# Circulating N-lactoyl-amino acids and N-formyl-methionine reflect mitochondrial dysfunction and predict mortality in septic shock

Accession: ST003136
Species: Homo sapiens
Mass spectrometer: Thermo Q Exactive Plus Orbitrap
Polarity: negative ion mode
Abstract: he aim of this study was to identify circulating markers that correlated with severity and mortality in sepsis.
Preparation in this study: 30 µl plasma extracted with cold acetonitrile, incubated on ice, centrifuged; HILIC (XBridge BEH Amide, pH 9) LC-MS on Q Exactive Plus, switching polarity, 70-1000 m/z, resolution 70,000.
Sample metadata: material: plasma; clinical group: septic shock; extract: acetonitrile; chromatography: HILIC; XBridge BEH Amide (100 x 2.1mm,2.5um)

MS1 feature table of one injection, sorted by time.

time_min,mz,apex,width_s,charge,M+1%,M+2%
3.79,97.030,9.9e4,8,-,-,-
3.79,109.041,9.0e4,26,-,-,-
3.79,309.652,7.8e4,8,-,-,-
3.81,96.970,7.6e5,19,-,-,-
3.81,136.040,6.6e5,6,-,-,-
3.81,116.929,6.2e5,7,-,-,-
3.81,132.900,6.1e5,7,-,-,-
3.81,130.087,5.6e5,7,-,-,-
3.81,137.892,4.7e5,7,-,-,-
3.81,618.329,4.2e5,5,-,-,-
3.81,623.344,3.4e5,6,-,-,-
3.81,220.971,3.4e5,11,-,-,-
3.81,152.884,3.2e5,19,-,-,-
3.81,197.046,3.2e5,7,-,-,-
3.81,348.050,3.1e5,5,-,-,-
3.81,268.801,2.9e5,8,-,-,-
3.81,219.078,2.7e5,5,-,-,-
3.81,173.093,2.6e5,6,-,-,-
3.81,201.027,2.3e5,11,-,-,-
3.81,168.042,2.3e5,6,-,-,-
3.81,368.135,2.3e5,5,-,-,-
3.81,160.936,1.8e5,6,-,-,-
3.81,115.015,1.8e5,9,-,-,-
3.81,270.798,1.8e5,7,-,-,-
3.81,220.062,1.8e5,9,-,-,-
3.81,533.240,1.4e5,5,-,-,-
3.81,476.183,1.3e5,15,-,-,-
3.81,154.881,1.3e5,17,-,-,-
3.81,116.973,1.3e5,24,-,-,-
3.81,212.840,1.1e5,7,-,-,-
3.81,297.171,1.0e5,6,-,-,-
3.81,284.775,1.0e5,7,-,-,-
3.81,153.869,1.0e5,6,-,-,-
3.81,123.045,7.9e4,8,-,-,-
3.81,190.018,7.6e4,7,-,-,-
3.81,167.837,7.0e4,13,-,-,-
3.83,429.083,9.3e5,5,1,19,-
3.83,398.850,7.0e5,6,-,-,-
3.83,231.028,6.8e5,13,-,-,-
3.83,539.251,5.9e5,6,1,37,-
3.83,229.120,5.2e5,6,-,-,-
3.83,648.740,5.0e5,6,-,-,-
3.83,251.095,4.9e5,7,-,-,-
3.83,229.049,4.4e5,7,-,-,-
3.83,733.279,3.6e5,6,-,-,-
3.83,612.763,3.5e5,5,-,-,-
3.83,305.070,3.2e5,5,-,-,-
3.83,312.949,3.1e5,5,-,-,-
3.83,98.967,3.1e5,19,-,-,-
3.83,227.104,2.5e5,5,-,-,-
3.83,319.998,2.5e5,6,-,-,-
3.83,688.302,2.4e5,5,-,-,-
3.83,738.762,2.1e5,5,-,-,-
3.83,233.025,2.0e5,13,-,-,-
3.83,650.737,1.9e5,5,-,-,-
3.83,147.047,1.9e5,11,-,-,-
3.83,231.046,1.9e5,7,-,-,-
3.83,213.018,1.6e5,10,-,-,-
3.83,273.146,1.6e5,5,-,-,-
3.83,159.103,1.6e5,15,-,-,-
3.83,222.968,1.6e5,6,-,-,-
3.83,480.233,1.4e5,11,-,-,-
3.83,144.103,1.4e5,6,-,-,-
3.83,166.984,1.4e5,13,-,-,-
3.83,272.105,1.4e5,4,-,-,-
3.83,250.098,1.2e5,6,-,-,-
3.83,289.637,1.1e5,6,-,-,-
3.83,216.052,1.1e5,9,-,-,-
3.83,219.038,1.0e5,7,-,-,-
3.83,253.093,9.8e4,7,-,-,-
3.83,164.057,9.2e4,6,-,-,-
3.83,162.023,8.6e4,8,-,-,-
3.83,117.929,7.6e4,12,-,-,-
3.83,129.092,7.0e4,17,-,-,-
3.85,121.051,9.9e5,7,-,-,-
3.85,670.722,9.2e5,6,1,15,34
3.85,157.027,7.9e5,7,-,-,-
3.85,195.053,7.0e5,5,-,-,-
3.85,509.276,6.1e5,6,1,31,-
3.85,307.119,5.2e5,9,1,22,-
3.85,481.887,4.9e5,6,-,-,-
3.85,530.280,4.8e5,7,1,36,-
3.85,267.124,4.8e5,6,-,-,-
3.85,345.172,4.4e5,5,-,-,-
3.85,193.036,4.3e5,6,-,-,-
3.85,296.064,3.6e5,6,-,-,-
3.85,545.253,3.3e5,6,-,-,-
3.85,159.025,2.8e5,7,-,-,-
3.85,584.345,2.3e5,5,-,-,-
3.85,301.181,2.1e5,6,-,-,-
3.85,257.192,2.1e5,5,-,-,-
3.85,182.013,2.0e5,5,-,-,-
3.85,401.182,1.6e5,10,-,-,-
3.85,267.074,1.4e5,8,-,-,-
3.85,259.076,1.4e5,5,-,-,-
3.85,547.249,1.1e5,5,-,-,-
3.85,276.799,1.1e5,6,-,-,-
3.85,173.046,9.3e4,11,-,-,-
3.85,235.069,8.2e4,6,-,-,-
3.85,332.154,7.7e4,6,-,-,-
3.87,269.067,7.5e5,6,1,11,-
3.87,627.376,7.2e5,6,1,40,9
3.87,298.043,6.9e5,7,-,-,-
3.87,167.035,3.0e5,6,-,-,-
3.87,471.260,2.4e5,11,-,-,-
3.87,95.014,1.5e5,12,-,-,-
3.87,455.160,1.2e5,8,-,-,-
3.87,728.681,1.1e5,6,-,-,-
3.87,225.098,1.1e5,7,-,-,-
3.87,225.114,1.0e5,5,-,-,-
3.87,511.293,9.9e4,6,-,-,-
3.87,191.083,9.0e4,5,-,-,-
3.87,427.029,8.7e4,7,-,-,-
3.87,537.271,8.1e4,5,-,-,-
3.87,300.182,7.5e4,5,-,-,-
3.87,537.235,7.0e4,6,-,-,-
3.89,308.078,6.2e5,7,1,15,-
3.89,363.050,4.4e5,7,1,16,30
3.89,245.115,2.0e5,12,-,-,-
3.89,295.121,2.0e5,7,-,-,-
3.89,251.129,1.4e5,16,-,-,-
3.89,317.034,1.2e5,5,-,-,-
3.89,473.111,8.4e4,6,-,-,-
3.89,467.229,8.3e4,5,-,-,-
3.89,124.040,6.5e4,15,-,-,-
3.91,87.045,6.6e5,7,-,-,-
3.91,241.145,5.5e5,6,-,-,-
3.91,213.052,5.0e5,6,-,-,-
3.91,749.273,4.6e5,6,1,44,-
3.91,225.063,4.1e5,6,-,-,-
3.91,509.040,3.7e5,6,-,-,-
3.91,374.133,2.3e5,6,2,39,-
3.91,254.017,2.3e5,6,-,-,-
3.91,269.051,2.2e5,11,-,-,-
3.91,566.334,2.0e5,5,-,-,-
3.91,437.202,1.6e5,6,2,47,-
3.91,399.167,1.5e5,7,-,-,-
3.91,170.119,1.4e5,6,-,-,-
3.91,611.344,1.2e5,6,-,-,-
3.91,317.115,9.4e4,5,-,-,-
3.91,277.110,8.3e4,12,-,-,-
3.91,189.034,7.2e4,5,-,-,-
3.91,268.055,6.5e4,6,-,-,-
3.91,155.046,5.0e4,10,-,-,-
3.91,90.010,4.8e4,12,-,-,-
3.93,231.064,5.4e5,7,-,-,-
3.93,261.088,2.8e5,7,-,-,-
3.93,235.073,2.6e5,6,-,-,-
3.93,315.182,2.6e5,6,-,-,-
3.93,195.088,2.2e5,7,-,-,-
3.93,233.103,2.0e5,7,-,-,-
3.93,229.145,2.0e5,7,-,-,-
3.93,361.224,1.8e5,7,-,-,-
3.93,233.061,1.6e5,7,-,-,-
3.93,321.064,1.4e5,11,-,-,-
3.93,201.008,1.3e5,10,-,-,-
3.93,262.076,1.2e5,5,-,-,-
3.93,191.074,1.1e5,9,-,-,-
3.93,507.260,8.5e4,9,-,-,-
3.93,173.004,8.2e4,11,-,-,-
3.93,397.200,6.8e4,5,-,-,-
3.93,154.015,5.7e4,5,-,-,-
3.93,282.778,5.1e4,6,-,-,-
3.95,325.081,2.5e5,7,-,-,-
3.95,170.057,1.8e5,7,-,-,-
3.95,184.062,1.7e5,13,-,-,-
3.95,266.804,1.6e5,16,-,-,-
3.95,201.088,1.5e5,5,-,-,-
3.95,208.845,1.3e5,9,-,-,-
3.95,287.054,1.2e5,18,-,-,-
3.95,469.172,1.0e5,6,-,-,-
3.95,365.090,6.5e4,7,-,-,-
3.95,286.772,6.0e4,5,-,-,-
3.95,132.868,5.5e4,9,-,-,-
3.97,131.071,5.3e5,6,-,-,-
3.97,232.976,3.9e5,6,-,-,-
3.97,236.057,3.0e5,7,-,-,-
3.97,280.097,2.5e5,5,-,-,-
3.97,330.138,9.9e4,6,-,-,-
3.97,273.092,8.1e4,13,-,-,-
3.97,328.757,5.7e4,5,-,-,-
3.97,326.760,5.6e4,5,-,-,-
4.00,208.935,2.9e5,5,-,-,-
4.00,252.979,2.1e5,6,-,-,-
4.00,124.002,2.0e5,18,-,-,-
4.00,297.146,1.7e5,6,-,-,-
4.00,98.949,1.6e5,16,-,-,-
4.00,119.017,1.1e5,19,-,-,-
4.00,215.068,9.2e4,9,-,-,-
4.00,552.130,9.1e4,6,-,-,-
4.00,223.040,8.0e4,5,-,-,-
4.00,228.028,7.6e4,5,-,-,-
4.00,127.001,6.6e4,12,-,-,-
4.02,327.072,8.1e5,15,1,17,-
4.02,187.073,2.7e5,6,-,-,-
4.02,491.286,2.5e5,12,-,-,-
4.02,630.259,1.0e5,5,-,-,-
4.02,391.205,6.4e4,9,-,-,-
4.02,171.078,4.6e4,6,-,-,-
4.04,797.433,7.8e5,11,1,51,13
4.04,447.260,6.3e5,6,1,25,-
4.04,520.140,2.8e5,7,-,-,-
4.04,254.034,1.2e5,5,-,-,-
4.04,379.069,9.6e4,5,-,-,-
4.04,126.018,9.4e4,29,-,-,-
4.04,587.288,8.8e4,5,-,-,-
4.04,385.031,8.3e4,7,-,-,-
4.06,165.019,8.2e5,5,-,-,-
4.06,227.104,7.8e5,6,1,11,-
4.06,539.250,7.0e5,6,1,31,-
4.06,443.156,3.4e5,6,-,-,-
4.06,116.051,3.3e5,6,-,-,-
4.06,656.311,2.1e5,6,-,-,-
4.06,282.990,1.8e5,7,-,-,-
4.06,391.034,1.5e5,5,-,-,-
4.06,819.415,7.4e4,7,-,-,-
4.06,345.165,7.2e4,10,-,-,-
4.08,541.266,9.8e5,6,1,30,-
4.08,261.041,7.1e5,7,-,-,-
4.08,349.017,6.9e5,6,-,-,-
4.08,147.030,6.1e5,12,-,-,-
4.08,366.109,4.6e5,7,-,-,-
4.08,93.035,3.5e5,6,-,-,-
4.08,239.060,3.4e5,6,-,-,-
4.08,219.068,3.4e5,5,-,-,-
4.08,84.951,3.0e5,49,-,-,-
4.08,523.255,2.9e5,5,-,-,-
4.08,270.976,2.7e5,10,-,-,-
4.08,263.038,2.7e5,9,-,-,-
4.08,220.065,2.5e5,5,-,-,-
4.08,319.000,2.1e5,6,-,-,-
4.08,320.997,2.0e5,6,-,-,-
4.08,493.245,2.0e5,4,-,-,-
4.08,287.990,9.5e4,12,-,-,-
4.10,82.954,1.0e6,48,-,-,-
4.10,89.020,9.9e5,8,-,-,-
4.10,257.035,9.5e5,5,-,-,-
4.10,89.034,7.6e5,7,-,-,-
4.10,315.042,5.1e5,13,-,-,-
4.10,259.013,2.8e5,9,-,-,-
4.10,187.032,2.8e5,7,-,-,-
4.10,199.805,2.8e5,5,-,-,-
4.10,282.034,2.1e5,9,-,-,-
4.10,148.980,1.4e5,12,-,-,-
4.10,378.956,8.8e4,9,-,-,-
4.11,261.008,8.5e5,9,-,-,-
4.11,90.019,6.6e5,9,-,-,-
4.11,196.048,6.3e5,7,-,-,-
4.11,279.088,5.0e5,7,-,-,-
4.11,296.043,4.4e5,6,-,-,-
4.11,272.098,4.0e5,8,-,-,-
4.11,261.079,3.5e5,7,-,-,-
4.11,491.229,2.7e5,7,-,-,-
4.11,401.026,2.5e5,16,-,-,-
4.11,114.024,2.1e5,10,-,-,-
4.11,384.197,2.0e5,7,-,-,-
4.11,185.076,1.6e5,6,-,-,-
4.11,239.077,1.3e5,7,-,-,-
4.11,235.045,1.2e5,9,-,-,-
4.11,148.991,1.2e5,8,-,-,-
4.11,253.093,1.2e5,7,-,-,-
4.11,154.012,1.1e5,9,-,-,-
4.11,291.996,8.7e4,13,-,-,-
4.13,182.066,9.4e5,7,-,-,-
4.13,192.066,9.1e5,7,-,-,-
4.13,283.030,8.2e5,10,-,-,-
4.13,160.040,6.4e5,8,-,-,-
4.13,223.082,5.9e5,8,-,-,-
4.13,199.038,5.4e5,8,-,-,-
4.13,293.034,5.0e5,7,-,-,-
4.13,309.086,4.6e5,6,-,-,-
4.13,227.033,3.1e5,6,-,-,-
4.13,93.039,2.9e5,8,-,-,-
4.13,275.114,2.4e5,7,-,-,-
4.13,165.069,2.3e5,7,-,-,-
4.13,163.061,2.2e5,9,-,-,-
4.13,217.012,2.0e5,7,-,-,-
4.13,125.001,1.9e5,8,-,-,-
4.13,276.085,1.6e5,6,-,-,-
4.13,222.030,1.6e5,5,-,-,-
4.13,366.125,1.5e5,5,-,-,-
4.13,373.061,1.4e5,8,-,-,-
4.13,220.022,1.4e5,7,-,-,-
4.13,242.052,1.3e5,8,-,-,-
4.13,925.721,1.1e5,7,-,-,-
4.13,344.135,1.1e5,6,-,-,-
4.13,84.009,9.8e4,25,-,-,-
4.15,207.078,1.0e6,8,-,-,-
4.15,627.375,8.9e5,7,1,42,-
4.15,117.056,7.5e5,8,-,-,-
4.15,271.626,7.3e5,5,-,-,-
4.15,204.030,4.8e5,7,-,-,-
4.15,288.986,3.7e5,12,-,-,-
4.15,337.058,3.4e5,6,-,-,-
4.15,364.128,3.1e5,3,-,-,-
4.15,118.031,3.0e5,9,-,-,-
4.15,144.045,2.8e5,9,-,-,-
4.15,146.061,2.6e5,7,-,-,-
4.15,544.258,2.1e5,6,-,-,-
4.15,298.989,1.7e5,6,-,-,-
4.15,207.058,1.6e5,9,-,-,-
4.15,115.921,1.5e5,10,-,-,-
4.17,203.064,9.9e5,7,-,-,-
4.17,171.028,8.5e5,12,-,-,-
4.17,89.016,7.3e5,6,-,-,-
4.17,489.271,3.9e5,8,-,-,-
4.17,146.983,3.8e5,10,-,-,-
4.17,202.068,2.4e5,6,-,-,-
4.17,149.993,1.0e5,13,-,-,-
4.19,280.071,5.5e5,7,-,-,-
4.19,244.094,4.3e5,7,-,-,-
4.19,202.072,3.2e5,6,-,-,-
4.19,174.038,2.7e5,12,-,-,-
4.19,495.225,2.4e5,7,-,-,-
4.19,282.068,1.7e5,6,-,-,-
4.19,187.001,1.1e5,5,-,-,-
4.19,382.130,1.1e5,7,-,-,-
4.19,154.881,6.1e4,5,-,-,-
4.21,221.006,3.0e5,8,-,-,-
4.21,154.062,2.0e5,6,-,-,-
4.21,119.947,1.5e5,24,-,-,-
4.21,121.944,5.3e4,7,-,-,-
4.23,159.077,5.6e5,6,-,-,-
4.23,419.229,5.1e5,8,1,17,-
4.23,167.013,4.6e5,5,-,-,-
4.23,173.057,3.8e5,6,-,-,-
4.23,290.068,3.8e5,4,-,-,-
4.23,286.062,2.8e5,5,-,-,-
4.23,377.090,2.4e5,5,-,-,-
4.23,288.966,2.3e5,5,-,-,-
4.23,313.057,2.2e5,7,-,-,-
4.23,388.107,1.9e5,5,-,-,-
4.23,223.098,1.7e5,6,-,-,-
4.23,293.014,1.7e5,5,-,-,-
4.23,127.040,1.5e5,6,-,-,-
4.23,246.999,1.1e5,5,-,-,-
4.23,326.644,9.8e4,7,-,-,-
4.23,376.094,9.6e4,5,-,-,-
4.23,553.229,7.3e4,5,-,-,-
4.23,169.062,7.2e4,5,-,-,-
4.23,249.079,7.2e4,7,-,-,-
4.25,104.044,1.1e6,11,1,11,-
4.25,204.068,1.0e6,6,-,-,-
4.25,200.061,9.1e5,7,-,-,-
4.25,190.072,5.8e5,6,-,-,-
4.25,99.009,5.4e5,5,-,-,-
4.25,261.088,5.3e5,6,-,-,-
4.25,174.017,4.8e5,6,-,-,-
4.25,203.072,2.6e5,5,-,-,-
4.25,186.077,1.9e5,6,-,-,-
4.25,158.082,1.8e5,8,-,-,-
4.25,131.084,1.7e5,7,-,-,-
4.25,103.036,1.3e5,5,-,-,-
4.25,259.155,1.2e5,6,-,-,-
4.25,185.043,1.2e5,9,-,-,-
4.25,161.082,1.1e5,6,-,-,-
4.25,171.103,1.0e5,8,-,-,-
4.25,185.022,8.6e4,14,-,-,-
4.25,195.054,8.2e4,5,-,-,-
4.25,356.673,7.4e4,7,-,-,-
4.25,145.051,6.5e4,12,-,-,-
4.25,173.082,6.2e4,10,-,-,-
4.25,92.975,6.1e4,46,-,-,-
4.25,108.902,5.0e4,18,-,-,-
4.27,212.091,2.1e5,7,-,-,-
4.27,188.093,1.6e5,6,-,-,-
4.27,103.075,1.1e5,6,-,-,-
4.27,235.072,1.0e5,5,-,-,-
4.27,229.048,8.4e4,6,-,-,-
4.27,295.140,7.3e4,5,-,-,-
4.27,159.056,6.8e4,8,-,-,-
4.27,110.036,5.2e4,46,-,-,-
4.27,610.360,5.0e4,10,-,-,-
4.29,135.068,9.9e5,6,-,-,-
4.29,91.030,4.9e5,5,-,-,-
4.29,233.078,4.8e5,6,-,-,-
4.29,253.108,4.3e5,6,1,15,-
4.29,143.046,3.5e5,6,-,-,-
4.29,91.051,2.9e5,6,-,-,-
4.29,165.077,2.9e5,10,-,-,-
4.29,103.015,2.3e5,5,-,-,-
4.29,296.074,1.9e5,6,-,-,-
4.29,231.068,1.6e5,10,-,-,-
4.29,263.094,1.4e5,8,-,-,-
4.29,182.049,1.3e5,6,-,-,-
4.29,188.010,1.2e5,5,-,-,-
4.29,311.077,1.0e5,5,-,-,-
4.29,317.039,8.7e4,6,-,-,-
4.29,304.123,7.9e4,6,-,-,-
4.29,166.984,7.2e4,12,-,-,-
4.29,421.125,6.7e4,6,-,-,-
4.29,119.045,6.6e4,12,-,-,-
4.29,125.036,6.5e4,11,-,-,-
4.29,302.055,6.1e4,7,-,-,-
4.29,138.019,5.5e4,24,-,-,-
4.29,203.093,4.7e4,16,-,-,-
4.31,301.021,6.5e5,7,1,11,33
4.31,201.088,5.1e5,5,-,-,-
4.31,306.058,3.9e5,6,-,-,-
4.31,356.099,3.8e5,6,-,-,-
